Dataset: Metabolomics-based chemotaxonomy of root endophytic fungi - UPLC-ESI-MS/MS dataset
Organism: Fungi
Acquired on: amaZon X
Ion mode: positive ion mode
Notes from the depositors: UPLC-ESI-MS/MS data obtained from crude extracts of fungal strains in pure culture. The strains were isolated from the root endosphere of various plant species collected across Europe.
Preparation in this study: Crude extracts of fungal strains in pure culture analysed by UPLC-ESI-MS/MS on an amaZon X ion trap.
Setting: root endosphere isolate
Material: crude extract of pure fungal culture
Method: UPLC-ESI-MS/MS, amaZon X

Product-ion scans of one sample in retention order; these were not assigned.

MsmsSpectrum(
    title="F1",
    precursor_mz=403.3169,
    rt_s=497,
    ions=[(135.0947, 22), (159.0454, 26), (161.1600, 21), (163.1334, 30), (171.1201, 25), (173.1315, 20), (187.0961, 32), (189.1323, 44), (199.1830, 24), (201.1062, 57), (203.1790, 35), (213.1703, 35), (215.1626, 71), (217.1786, 23), (221.0902, 29), (239.1575, 28), (241.0838, 20), (245.2109, 26), (255.0579, 30), (271.1405, 43), (275.1436, 25), (285.1775, 28), (289.0941, 30), (291.2266, 27), (321.2277, 44), (325.2424, 23), (337.2331, 71), (339.2592, 87), (349.2126, 216), (350.1426, 41), (355.2395, 28), (357.2281, 23), (367.2317, 743), (368.2612, 189), (385.2046, 1000), (386.2374, 179)]
)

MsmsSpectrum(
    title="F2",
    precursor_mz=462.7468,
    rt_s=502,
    ions=[(264.1099, 18), (265.1134, 15), (266.2242, 12), (278.1644, 20), (279.1945, 17), (384.2761, 16), (390.1731, 11), (398.2462, 316), (399.2544, 131), (400.3166, 29), (408.2473, 63), (409.2258, 31), (416.2564, 32), (420.2474, 14), (426.2430, 376), (427.2236, 148), (428.2341, 72), (444.2592, 1000), (445.2071, 279), (446.2159, 144)]
)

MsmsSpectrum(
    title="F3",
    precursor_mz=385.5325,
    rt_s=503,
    ions=[(143.1156, 74), (149.0786, 202), (159.0843, 90), (161.2094, 123), (173.1469, 202), (177.0001, 83), (184.9949, 76), (189.0700, 104), (199.1556, 126), (216.0845, 95), (231.1779, 59), (234.0887, 163), (236.1470, 125), (241.1608, 139), (249.0948, 85), (251.1303, 86), (255.1998, 58), (257.1466, 82), (261.0720, 61), (267.0850, 82), (273.1001, 87), (278.1364, 133), (283.0219, 92), (293.2750, 68), (293.9591, 121), (297.0951, 92), (310.3344, 171), (311.2421, 69), (338.1781, 74), (340.3019, 226), (341.1464, 59), (349.2724, 149), (356.2094, 55), (367.1884, 1000), (368.0490, 217), (368.9903, 56)]
)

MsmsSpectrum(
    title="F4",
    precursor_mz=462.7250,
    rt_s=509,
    ions=[(240.1456, 15), (254.1489, 10), (279.1691, 18), (360.1961, 15), (398.2475, 83), (399.2406, 48), (400.2784, 29), (403.2015, 11), (408.1732, 17), (409.1724, 14), (410.1790, 21), (416.2905, 38), (417.2357, 11), (420.2275, 10), (426.2292, 217), (427.2015, 86), (428.2021, 70), (444.2210, 1000), (445.2153, 307), (446.2545, 207)]
)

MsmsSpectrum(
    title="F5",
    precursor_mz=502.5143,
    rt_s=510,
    ions=[(227.2022, 31), (290.1340, 33), (326.1165, 29), (327.0372, 38), (328.1722, 214), (329.1705, 57), (330.1702, 85), (375.0810, 132), (376.2655, 44), (378.0982, 43), (380.1009, 51), (382.1635, 115), (384.1915, 34), (393.1887, 480), (394.2063, 96), (395.1813, 189), (396.2477, 30), (410.0591, 31), (411.1684, 418), (412.2061, 114), (413.2166, 84), (418.2294, 40), (419.1744, 78), (438.2069, 46), (442.2421, 56), (456.2050, 48), (466.2429, 143), (467.2095, 43), (468.2481, 102), (469.2176, 346), (470.1987, 91), (471.2291, 84), (483.1648, 115), (484.1931, 1000), (485.1730, 266), (486.2055, 485)]
)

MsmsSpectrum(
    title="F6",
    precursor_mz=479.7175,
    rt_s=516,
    ions=[(195.1333, 19), (240.1473, 34), (250.1453, 17), (251.2048, 18), (252.2206, 54), (254.2098, 25), (264.1853, 23), (266.1367, 50), (267.1906, 23), (277.1534, 17), (278.1656, 45), (332.1961, 17), (376.1766, 46), (382.2072, 23), (394.1988, 33), (396.2259, 80), (397.2005, 21), (398.2735, 45), (399.2260, 48), (400.2271, 23), (408.2057, 23), (414.2302, 114), (415.2640, 33), (416.1913, 32), (424.1915, 98), (425.2696, 42), (426.2505, 68), (432.2206, 46), (442.2717, 401), (443.2634, 111), (444.2390, 170), (445.2587, 28), (460.2012, 1000), (461.2028, 297), (462.2314, 292), (463.2154, 56)]
)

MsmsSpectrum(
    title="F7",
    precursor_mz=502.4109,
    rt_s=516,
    ions=[(263.1445, 35), (326.0729, 143), (327.2057, 89), (328.0903, 37), (343.1075, 43), (355.2095, 29), (368.2110, 25), (381.1439, 28), (384.1951, 28), (391.1218, 46), (392.1411, 148), (393.1479, 688), (394.1760, 142), (395.1631, 62), (396.1011, 30), (409.1117, 39), (410.1188, 62), (411.1984, 243), (412.2218, 61), (413.1782, 32), (416.1843, 34), (417.1474, 59), (418.2629, 43), (438.2182, 33), (440.1827, 52), (441.2144, 26), (467.0914, 35), (468.1787, 82), (469.1926, 65), (471.1802, 33), (478.2089, 26), (482.1692, 255), (483.1999, 335), (484.2313, 1000), (485.2180, 304), (486.2039, 130)]
)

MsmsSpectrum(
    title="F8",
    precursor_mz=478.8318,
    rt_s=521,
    ions=[(157.1847, 21), (186.1061, 23), (240.2181, 22), (250.1162, 33), (252.1026, 51), (254.1638, 29), (266.0830, 28), (267.1562, 22), (268.1981, 27), (277.1512, 31), (278.1954, 29), (287.2051, 31), (295.1449, 23), (297.2305, 27), (298.2749, 26), (348.0981, 20), (376.2065, 50), (394.0776, 20), (396.1845, 47), (398.2549, 43), (399.2527, 32), (400.2012, 30), (414.1895, 126), (415.2216, 36), (416.1627, 29), (417.2494, 28), (424.1763, 111), (425.2244, 66), (426.2097, 83), (432.1813, 52), (442.1827, 496), (443.2417, 126), (444.2209, 168), (460.1977, 1000), (461.2285, 327), (462.1964, 241)]
)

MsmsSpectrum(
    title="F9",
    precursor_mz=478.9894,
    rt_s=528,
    ions=[(240.1084, 47), (252.0738, 30), (254.0917, 22), (264.1560, 69), (266.1164, 41), (268.1619, 30), (278.1467, 96), (284.2292, 21), (292.0887, 27), (294.1891, 23), (320.2274, 20), (330.2474, 19), (332.1238, 26), (342.1659, 57), (344.2045, 37), (358.2101, 203), (376.2259, 117), (390.1426, 20), (394.1855, 164), (396.1588, 23), (398.2533, 208), (400.2224, 34), (401.1722, 25), (408.2026, 150), (414.2113, 47), (416.2783, 81), (417.4180, 26), (424.2105, 52), (426.2255, 402), (434.3131, 26), (442.2011, 147), (443.2910, 66), (444.2328, 1000), (460.2101, 382), (461.2413, 122), (462.2333, 783)]
)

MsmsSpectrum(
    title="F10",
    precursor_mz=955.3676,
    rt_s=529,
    ions=[(278.1630, 53), (376.0568, 38), (398.1552, 43), (431.1054, 49), (432.2164, 44), (442.1909, 110), (460.1684, 186), (474.2296, 135), (474.9827, 70), (478.2263, 1000), (478.7501, 36), (480.2116, 86), (502.2116, 91), (503.1780, 39), (511.1782, 45), (595.1157, 40), (599.1791, 58), (612.1743, 86), (613.2031, 75), (644.1730, 96), (689.3051, 42), (782.3656, 40), (827.0237, 55), (847.2109, 32), (849.3663, 35), (872.4376, 57), (879.3656, 33), (890.2726, 46), (891.6558, 87), (917.3701, 34), (917.5544, 48), (935.1713, 58), (935.3974, 97), (936.3675, 86), (937.3817, 147), (952.5706, 42)]
)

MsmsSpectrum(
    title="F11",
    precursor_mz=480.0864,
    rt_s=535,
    ions=[(240.0690, 95), (252.1424, 75), (254.1263, 32), (264.1553, 32), (266.0992, 52), (270.1107, 36), (278.1687, 50), (282.1797, 28), (344.1798, 41), (358.1463, 45), (359.1916, 32), (376.2136, 83), (377.2246, 30), (382.1405, 27), (394.2065, 71), (396.2079, 71), (398.2350, 100), (399.2241, 38), (401.2274, 48), (408.1570, 45), (414.1930, 134), (416.1976, 82), (417.2316, 53), (424.2108, 75), (425.2182, 48), (426.2236, 176), (427.2643, 76), (434.2084, 41), (442.2367, 373), (443.2039, 132), (444.1948, 560), (445.2180, 247), (460.2229, 1000), (461.2186, 349), (462.2119, 874), (463.2728, 277)]
)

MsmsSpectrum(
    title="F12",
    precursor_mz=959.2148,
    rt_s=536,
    ions=[(394.1696, 68), (398.2100, 83), (408.2073, 60), (426.1125, 81), (442.2241, 52), (444.2145, 312), (445.2717, 75), (460.2800, 73), (461.2329, 87), (462.2413, 705), (463.2436, 122), (466.2289, 39), (476.2244, 43), (478.2191, 632), (479.2234, 411), (479.8930, 77), (480.2373, 1000), (481.2199, 228), (486.2169, 59), (496.2692, 38), (497.1887, 68), (499.2077, 64), (500.1914, 117), (501.2430, 45), (502.2159, 183), (515.0911, 38), (612.2511, 47), (613.2402, 53), (646.1783, 43), (920.3611, 44), (921.3534, 54), (938.4828, 75), (939.3447, 196), (940.2325, 48), (940.5245, 82), (941.4059, 39)]
)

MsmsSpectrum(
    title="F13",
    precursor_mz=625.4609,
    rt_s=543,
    ions=[(235.1413, 73), (250.0202, 71), (264.0714, 93), (266.0708, 81), (278.1448, 74), (280.0647, 86), (294.2239, 77), (370.1473, 86), (382.2411, 75), (388.1873, 68), (394.1601, 73), (396.1879, 67), (406.1820, 77), (503.2218, 72), (515.2076, 127), (527.2018, 99), (533.2144, 401), (534.2119, 121), (535.2866, 75), (543.1904, 106), (545.2314, 300), (546.2164, 128), (551.2354, 190), (552.3082, 72), (561.1802, 99), (562.2747, 65), (563.1898, 255), (564.2382, 83), (571.2162, 200), (572.2058, 95), (579.2064, 79), (581.2252, 188), (589.1978, 438), (590.2157, 230), (607.1733, 1000), (608.2350, 200)]
)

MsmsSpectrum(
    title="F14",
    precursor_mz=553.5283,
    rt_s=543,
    ions=[(229.1004, 11), (411.2481, 13), (429.1767, 11), (439.2331, 10), (441.1666, 17), (447.2870, 19), (450.3281, 21), (457.0739, 10), (458.1719, 17), (467.1841, 32), (468.3852, 11), (479.2419, 41), (480.2447, 16), (485.0756, 47), (485.2826, 42), (486.2896, 12), (487.1602, 30), (492.2367, 27), (499.2490, 59), (501.0220, 13), (503.2139, 155), (504.2056, 46), (517.2458, 356), (518.1799, 162), (519.2832, 33), (521.2153, 170), (522.2628, 47), (525.1780, 11), (535.2117, 1000), (536.1901, 321), (537.0765, 20)]
)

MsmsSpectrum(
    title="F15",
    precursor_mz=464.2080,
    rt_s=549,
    ions=[(174.0878, 25), (201.1227, 17), (254.1485, 14), (266.1411, 60), (271.1662, 87), (321.2423, 14), (324.1204, 15), (340.1958, 15), (344.2799, 13), (350.1361, 14), (362.1411, 20), (375.0898, 15), (376.2027, 13), (383.1718, 16), (398.2295, 75), (399.2095, 19), (400.3264, 151), (401.2641, 51), (402.1892, 24), (408.2296, 56), (409.2687, 38), (410.2136, 18), (416.1982, 32), (417.2391, 24), (418.2280, 40), (419.2520, 20), (426.2391, 132), (427.2548, 66), (428.2577, 386), (429.2205, 123), (430.2652, 24), (444.2346, 906), (445.2285, 306), (446.2602, 1000), (447.2593, 335), (448.2393, 33)]
)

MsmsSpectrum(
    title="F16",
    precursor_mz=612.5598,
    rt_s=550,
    ions=[(293.2454, 20), (369.2289, 25), (432.2578, 19), (438.2216, 24), (441.1830, 47), (459.2049, 34), (484.2048, 17), (485.2345, 31), (486.2685, 17), (488.1578, 18), (501.3032, 13), (502.1602, 55), (503.2639, 151), (504.2741, 52), (505.2885, 33), (506.2343, 16), (521.1253, 38), (532.2538, 291), (533.2737, 93), (534.1527, 39), (535.2498, 44), (548.3184, 15), (550.3175, 1000), (551.3119, 349), (552.2765, 110), (568.2714, 141), (569.1870, 20), (576.2592, 173), (577.2639, 40), (578.2852, 24), (579.2078, 89), (579.3330, 19), (580.1450, 21), (594.2589, 924), (595.2446, 309), (596.2904, 59)]
)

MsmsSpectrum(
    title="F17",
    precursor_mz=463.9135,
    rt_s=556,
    ions=[(172.0793, 16), (251.0853, 15), (253.1193, 22), (264.1120, 44), (265.0884, 14), (266.1631, 45), (267.1572, 19), (271.1133, 44), (272.1819, 15), (278.2373, 37), (292.1838, 28), (294.1547, 14), (297.0606, 13), (312.0219, 13), (320.1034, 16), (350.1886, 18), (382.2664, 15), (384.2114, 15), (392.2816, 23), (398.2106, 232), (399.2154, 80), (400.2364, 127), (401.2296, 42), (408.2166, 106), (409.1497, 20), (410.1686, 17), (416.1850, 31), (418.1833, 20), (426.2423, 328), (427.2004, 133), (428.2380, 199), (429.2375, 52), (444.2401, 1000), (445.2383, 340), (446.2196, 561), (447.2412, 190)]
)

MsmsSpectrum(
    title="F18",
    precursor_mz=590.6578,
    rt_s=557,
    ions=[(239.1647, 12), (268.1237, 18), (278.1100, 25), (279.1885, 13), (292.1462, 13), (293.2731, 11), (334.2786, 25), (335.3071, 19), (358.1784, 11), (388.2289, 15), (424.1848, 10), (480.2085, 31), (492.2793, 46), (493.3238, 15), (494.2979, 11), (510.3453, 47), (511.2999, 61), (518.2255, 45), (519.2828, 15), (528.2227, 14), (530.0226, 14), (536.3016, 205), (537.2614, 96), (538.3049, 18), (554.2980, 594), (555.2640, 223), (556.2717, 46), (572.2712, 1000), (573.2512, 311), (574.2941, 93)]
)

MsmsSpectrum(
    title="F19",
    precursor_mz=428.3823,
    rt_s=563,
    ions=[(166.1161, 37), (211.0885, 12), (225.1035, 29), (227.1978, 17), (235.1387, 11), (243.1443, 14), (245.1319, 15), (247.1570, 24), (253.1817, 40), (254.2041, 13), (270.1939, 16), (271.1301, 128), (272.1208, 34), (290.1755, 15), (302.1393, 15), (312.2035, 11), (340.2561, 16), (349.2022, 20), (358.1537, 10), (364.2230, 65), (366.2461, 19), (367.2751, 35), (374.2174, 86), (375.2517, 26), (382.2144, 26), (383.2430, 15), (384.2706, 100), (385.2797, 28), (392.2457, 145), (393.2309, 47), (410.2409, 1000), (411.2172, 276), (412.1724, 18)]
)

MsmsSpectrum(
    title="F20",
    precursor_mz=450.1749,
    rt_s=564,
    ions=[(174.0530, 17), (187.9185, 19), (228.1382, 18), (270.0479, 18), (272.0209, 37), (276.2661, 20), (300.0436, 24), (311.0833, 41), (312.1468, 18), (314.1022, 32), (342.2407, 43), (348.1042, 19), (350.0588, 28), (352.1092, 21), (354.2086, 34), (355.2727, 20), (378.2043, 20), (386.1590, 51), (387.3952, 18), (389.2233, 100), (393.1505, 32), (394.2212, 68), (395.0844, 27), (404.1781, 27), (406.2607, 604), (407.2552, 292), (408.2112, 38), (414.2465, 183), (415.1544, 56), (422.2656, 161), (424.1160, 24), (430.2245, 190), (431.2918, 48), (432.1909, 1000), (433.1975, 220), (434.1832, 20)]
)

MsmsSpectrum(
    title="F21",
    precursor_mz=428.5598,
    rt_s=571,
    ions=[(138.0458, 11), (166.0507, 37), (225.1796, 24), (227.1917, 15), (235.2775, 14), (243.1746, 14), (247.1611, 12), (253.1505, 36), (271.1249, 132), (272.1755, 28), (317.1523, 12), (349.1706, 15), (364.2795, 49), (366.2255, 27), (367.2783, 71), (374.2164, 55), (375.2287, 13), (381.2608, 13), (382.2415, 41), (383.2436, 15), (384.2636, 91), (385.3025, 13), (392.2303, 122), (393.2473, 38), (409.2454, 40), (410.2410, 1000), (411.1851, 187), (412.1237, 15)]
)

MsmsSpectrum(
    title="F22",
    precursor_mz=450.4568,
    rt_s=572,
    ions=[(252.1126, 28), (342.1405, 10), (386.1932, 183), (387.2248, 52), (388.2599, 13), (396.1740, 23), (406.3048, 50), (407.2659, 35), (414.2115, 366), (415.1940, 129), (416.2905, 13), (422.2466, 16), (431.1873, 13), (431.3955, 13), (432.2029, 1000), (433.2236, 273), (434.2029, 35)]
)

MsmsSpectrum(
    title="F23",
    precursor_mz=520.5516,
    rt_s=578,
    ions=[(184.0441, 1000), (185.0129, 94), (502.2992, 812), (503.3160, 239), (504.2914, 38)]
)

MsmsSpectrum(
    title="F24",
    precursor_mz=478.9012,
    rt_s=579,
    ions=[(240.1212, 69), (254.1782, 24), (258.1840, 46), (259.1307, 25), (264.1292, 43), (265.1615, 24), (266.2021, 34), (278.1254, 48), (279.2321, 24), (280.1217, 35), (296.1313, 42), (337.2784, 56), (353.2159, 28), (376.1987, 35), (378.1430, 35), (396.2102, 67), (397.2052, 41), (398.1844, 71), (400.2096, 24), (406.2012, 40), (407.1049, 36), (414.2338, 163), (415.1868, 66), (416.2188, 55), (424.2399, 252), (425.2560, 57), (426.1816, 35), (432.1736, 52), (433.2269, 31), (442.2036, 971), (443.2317, 274), (444.2115, 156), (459.2665, 33), (460.2298, 1000), (461.2017, 256), (462.2669, 288)]
)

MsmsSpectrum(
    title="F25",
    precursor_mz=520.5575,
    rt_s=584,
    ions=[(184.0700, 1000), (185.0378, 91), (315.1161, 13), (316.0799, 12), (364.1186, 11), (365.0858, 20), (396.6786, 11), (407.2719, 11), (408.2406, 17), (414.6513, 12), (420.1991, 19), (437.1087, 17), (440.4318, 15), (444.3093, 14), (448.1138, 14), (457.2857, 13), (462.1781, 13), (483.9715, 10), (484.2617, 12), (485.1414, 11), (486.9083, 12), (488.1743, 17), (501.2072, 43), (502.2797, 966), (503.2895, 255), (504.2972, 97)]
)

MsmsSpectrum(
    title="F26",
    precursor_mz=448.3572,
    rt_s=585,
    ions=[(266.1369, 11), (338.2333, 28), (348.1981, 10), (366.2170, 210), (367.2548, 58), (368.2335, 23), (384.2323, 117), (385.2193, 28), (412.1815, 61), (413.2500, 20), (429.3227, 35), (430.2076, 1000), (431.1981, 260), (432.1964, 82)]
)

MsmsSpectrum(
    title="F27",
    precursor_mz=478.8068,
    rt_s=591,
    ions=[(240.0786, 11), (293.1679, 11), (321.1471, 19), (381.1903, 10), (382.1901, 12), (396.1549, 14), (398.0916, 13), (399.1949, 11), (414.1719, 14), (415.2337, 10), (416.2577, 35), (417.2823, 18), (424.1759, 92), (425.2203, 11), (426.2435, 26), (432.2849, 12), (442.2134, 199), (443.2422, 54), (444.2489, 81), (459.2690, 25), (460.2219, 1000), (461.2055, 283), (462.2146, 182)]
)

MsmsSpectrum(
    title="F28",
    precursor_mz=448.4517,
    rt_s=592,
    ions=[(159.1911, 11), (174.0672, 11), (254.0917, 15), (255.1619, 15), (265.1474, 15), (266.1075, 15), (267.0496, 38), (282.0584, 14), (309.1451, 13), (321.1992, 12), (334.0768, 13), (335.1978, 34), (336.2711, 12), (338.2494, 21), (339.2709, 21), (341.1996, 24), (348.2682, 19), (349.0690, 13), (356.2352, 16), (366.1833, 134), (367.2767, 66), (384.1862, 77), (384.3223, 14), (385.1049, 11), (401.2776, 24), (402.1580, 22), (411.2143, 27), (412.2266, 92), (413.2023, 24), (419.2209, 53), (420.3020, 46), (429.2442, 330), (429.8747, 12), (430.2375, 1000), (431.2460, 238), (432.2087, 68)]
)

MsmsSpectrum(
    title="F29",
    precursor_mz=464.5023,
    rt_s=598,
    ions=[(240.1295, 11), (254.1223, 10), (266.1434, 11), (290.2370, 11), (310.2225, 17), (362.2272, 16), (400.2619, 55), (401.2182, 33), (403.2544, 150), (404.2502, 47), (410.1735, 29), (411.2689, 12), (428.2130, 228), (429.2967, 69), (430.2878, 23), (446.2424, 1000), (447.2462, 246), (448.1729, 56)]
)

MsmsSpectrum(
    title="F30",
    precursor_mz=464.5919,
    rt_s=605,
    ions=[(249.1165, 10), (266.1878, 18), (348.1046, 11), (362.1590, 11), (400.2428, 80), (401.2556, 31), (402.2693, 12), (403.2431, 60), (404.2460, 43), (410.1915, 34), (428.2280, 281), (429.2306, 95), (430.2683, 12), (445.2267, 19), (446.2545, 1000), (447.2384, 282), (448.1827, 65)]
)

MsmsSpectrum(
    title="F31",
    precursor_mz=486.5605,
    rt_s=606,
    ions=[(191.0850, 102), (211.9510, 112), (231.2596, 141), (252.0745, 201), (297.1933, 128), (310.1086, 188), (312.1448, 968), (313.1653, 442), (314.1468, 291), (329.1155, 111), (349.1168, 95), (356.1516, 101), (366.1716, 138), (369.1743, 167), (370.3655, 103), (377.1693, 304), (378.0535, 137), (380.1577, 224), (381.2366, 99), (390.1932, 102), (394.1382, 483), (395.1541, 807), (396.2286, 302), (402.1599, 321), (403.2067, 388), (440.1700, 289), (441.3664, 183), (453.1886, 530), (456.1086, 123), (456.3016, 150), (457.1796, 115), (467.2415, 428), (468.2210, 1000), (469.2161, 583), (470.2342, 296), (476.2982, 201)]
)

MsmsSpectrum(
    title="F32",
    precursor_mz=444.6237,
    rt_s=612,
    ions=[(141.0531, 16), (163.1737, 19), (165.1117, 30), (187.0553, 16), (251.0674, 20), (257.1325, 29), (263.2210, 19), (266.0523, 31), (273.1957, 23), (281.0169, 21), (285.1491, 81), (286.2076, 33), (301.0826, 16), (303.1039, 24), (315.1958, 20), (336.1261, 17), (355.2212, 30), (379.3409, 21), (382.2717, 42), (383.3156, 22), (384.4197, 17), (390.2194, 70), (391.1686, 27), (398.2312, 37), (399.1869, 41), (400.2325, 46), (401.2815, 23), (405.3029, 19), (407.2666, 107), (408.2417, 182), (409.2490, 75), (410.2061, 80), (425.2663, 494), (426.2439, 1000), (427.2476, 445), (428.2151, 552)]
)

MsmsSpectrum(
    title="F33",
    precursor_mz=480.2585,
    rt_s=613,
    ions=[(155.1579, 12), (266.1127, 15), (323.1608, 16), (339.3172, 38), (378.1850, 17), (382.3667, 13), (394.1723, 19), (398.2581, 64), (398.9793, 13), (399.2188, 58), (400.2693, 17), (401.3106, 27), (402.2711, 25), (408.1631, 13), (416.2256, 48), (417.1890, 13), (418.3461, 17), (419.2486, 34), (420.1836, 14), (424.1861, 33), (426.2417, 99), (427.2315, 28), (434.0578, 17), (434.2601, 19), (442.2382, 26), (443.2383, 32), (444.2324, 495), (445.2095, 157), (446.1456, 17), (448.3344, 15), (460.2565, 87), (461.2525, 80), (462.2386, 1000), (463.2320, 283), (464.2336, 24), (472.2394, 14)]
)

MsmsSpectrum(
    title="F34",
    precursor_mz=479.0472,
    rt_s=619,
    ions=[(188.0878, 35), (240.1442, 12), (266.1342, 13), (269.1812, 11), (280.0928, 51), (281.0985, 21), (323.1677, 26), (324.2986, 11), (334.2899, 20), (347.2054, 11), (369.1446, 15), (398.3090, 17), (414.2839, 147), (415.2458, 70), (416.2522, 36), (417.1998, 10), (419.3047, 11), (424.2274, 24), (426.1638, 17), (432.2454, 17), (442.2409, 385), (443.2372, 133), (444.2467, 131), (445.1667, 11), (459.2870, 19), (460.2654, 1000), (461.2669, 332), (462.2366, 235), (469.1844, 29)]
)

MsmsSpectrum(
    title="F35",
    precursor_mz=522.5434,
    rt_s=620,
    ions=[(172.9905, 16), (184.0545, 1000), (185.0135, 42), (210.0219, 23), (276.0530, 13), (341.2091, 16), (363.1884, 15), (367.0532, 13), (370.1470, 13), (371.4308, 21), (374.1761, 18), (393.3968, 16), (410.2362, 19), (442.1034, 16), (443.3860, 27), (446.2535, 83), (448.2370, 13), (449.4282, 15), (460.2697, 33), (462.2152, 32), (464.0852, 14), (464.2829, 28), (467.1652, 13), (474.9879, 17), (478.1545, 25), (480.2035, 15), (480.6664, 27), (486.2089, 20), (492.0900, 15), (494.2093, 27), (503.2019, 23), (504.2625, 800), (505.3290, 271), (506.2582, 118), (512.3369, 14), (515.1467, 14)]
)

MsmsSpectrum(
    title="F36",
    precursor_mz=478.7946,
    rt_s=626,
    ions=[(240.1644, 35), (250.1552, 26), (251.1363, 39), (252.1552, 29), (266.1254, 35), (278.1608, 45), (279.1929, 28), (280.1149, 42), (296.1210, 24), (320.1920, 25), (325.1267, 25), (339.2418, 29), (350.2385, 22), (376.1609, 43), (378.1898, 65), (398.2339, 122), (399.1103, 24), (401.2626, 48), (408.1782, 54), (414.2878, 104), (415.2303, 47), (416.2649, 99), (419.3170, 48), (424.1987, 45), (425.1583, 30), (426.2222, 92), (432.1942, 38), (433.1916, 27), (434.3184, 31), (442.2499, 254), (443.2341, 149), (444.2439, 596), (459.3535, 44), (460.2353, 925), (461.2494, 307), (462.2073, 1000)]
)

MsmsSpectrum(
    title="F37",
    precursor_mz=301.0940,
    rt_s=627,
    ions=[(159.1778, 125), (159.9570, 98), (163.0846, 58), (170.9971, 160), (185.1133, 85), (189.0350, 61), (193.1780, 58), (209.1454, 48), (211.1692, 260), (227.9554, 13), (230.9860, 19), (235.2712, 83), (245.0405, 1000), (250.0536, 258), (253.0963, 44), (255.3018, 40), (256.0797, 208), (257.2096, 55), (264.2248, 130), (264.9998, 121), (281.0781, 94), (281.1636, 16), (282.1992, 411), (282.9938, 78), (283.2585, 296), (284.1483, 48)]
)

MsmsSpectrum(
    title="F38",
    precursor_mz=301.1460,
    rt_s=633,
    ions=[(145.1452, 142), (149.0532, 58), (159.0802, 81), (199.1470, 67), (210.8965, 65), (213.2094, 72), (215.2372, 68), (227.0219, 149), (233.1785, 109), (238.9786, 148), (239.2762, 95), (243.0189, 60), (245.0473, 450), (253.1822, 77), (255.0374, 86), (256.9590, 80), (263.2094, 92), (264.0839, 106), (265.1187, 133), (270.1463, 135), (270.3048, 94), (271.2325, 163), (273.0925, 111), (281.1130, 427), (282.1439, 1000), (282.9218, 291), (283.1546, 195), (284.1158, 70), (285.3232, 194), (298.8885, 88)]
)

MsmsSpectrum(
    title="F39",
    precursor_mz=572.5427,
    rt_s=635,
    ions=[(264.1658, 120), (266.1297, 77), (360.2091, 349), (361.1639, 176), (370.1736, 69), (378.2190, 149), (383.1890, 107), (388.2278, 217), (389.2337, 80), (390.2514, 81), (406.1839, 164), (486.2366, 65), (489.3016, 74), (491.2257, 120), (492.2537, 87), (499.2990, 69), (508.2538, 64), (509.2989, 84), (511.2918, 66), (512.2685, 68), (514.2037, 106), (516.1586, 63), (518.2245, 157), (526.1340, 164), (526.3304, 88), (527.2380, 119), (528.3080, 62), (536.2295, 573), (537.3237, 188), (544.2507, 193), (545.3580, 62), (553.3066, 323), (554.2567, 1000), (554.9583, 72), (555.3492, 457), (556.3883, 103)]
)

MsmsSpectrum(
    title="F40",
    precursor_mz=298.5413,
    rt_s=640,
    ions=[(119.0482, 30), (144.9279, 198), (146.0843, 193), (157.0011, 474), (169.2075, 32), (171.9593, 93), (173.1427, 20), (174.9229, 118), (179.1466, 88), (186.0532, 111), (193.0532, 203), (202.9549, 21), (211.1472, 91), (212.1145, 36), (220.9279, 165), (225.1467, 178), (232.1778, 221), (245.2080, 66), (250.1777, 90), (251.0173, 26), (261.1403, 435), (268.2086, 323), (269.1775, 171), (270.2565, 195), (271.2665, 56), (277.1882, 416), (278.1997, 641), (279.2607, 1000), (280.2820, 567), (282.2077, 39)]
)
